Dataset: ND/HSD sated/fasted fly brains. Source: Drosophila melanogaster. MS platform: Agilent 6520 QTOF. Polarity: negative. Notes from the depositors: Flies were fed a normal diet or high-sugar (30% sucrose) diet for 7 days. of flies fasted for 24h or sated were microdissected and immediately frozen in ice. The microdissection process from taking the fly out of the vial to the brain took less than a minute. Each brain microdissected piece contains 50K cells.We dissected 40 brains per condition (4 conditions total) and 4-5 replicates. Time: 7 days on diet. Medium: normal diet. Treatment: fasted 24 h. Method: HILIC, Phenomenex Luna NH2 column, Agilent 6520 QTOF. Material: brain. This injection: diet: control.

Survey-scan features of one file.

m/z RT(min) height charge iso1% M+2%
335.902 27.14 8.9e3 - - -
225.011 27.14 7.2e3 2 22 -
440.873 27.14 5.0e3 - - -
473.846 27.14 4.2e3 - - -
274.881 27.14 3.8e3 - - -
396.865 27.15 2.3e4 1 31 24
310.902 27.15 8.2e3 1 28 -
352.859 27.15 4.9e3 1 29 -
517.852 27.15 2.7e3 - - -
474.842 27.17 1.7e4 1 38 33
412.825 27.17 4.5e3 - - -
314.027 27.19 1.1e4 2 36 -
456.832 27.22 6.0e3 - - -
318.888 27.29 2.6e3 1 30 -
248.974 27.30 5.9e3 - - -
174.957 27.47 3.6e3 - - -
697.480 27.50 2.9e3 1 35 -
210.926 27.80 2.6e3 1 18 -
173.957 28.20 2.8e3 - - -
208.934 28.87 4.9e3 1 15 -
286.912 28.87 4.9e3 - - -
210.925 28.87 3.4e3 - - -
173.957 28.89 3.7e3 - - -
310.902 28.89 3.3e3 1 34 -
248.973 28.89 3.3e3 - - -
155.947 28.89 2.6e3 - - -
338.897 29.64 3.1e3 - - -
337.899 30.47 4.3e3 - - -
210.925 30.60 2.9e3 - - -
157.123 31.90 2.6e3 - - -
210.923 31.95 2.8e3 - - -
248.974 32.75 3.7e3 - - -
210.925 33.02 2.9e3 - - -
337.898 33.99 3.1e3 - - -
119.036 34.19 1.2e4 - - -
248.972 34.19 4.6e3 - - -
210.925 34.19 3.3e3 - - -
208.935 35.29 3.5e3 - - -
248.972 35.29 3.3e3 - - -
248.972 35.89 3.3e3 - - -
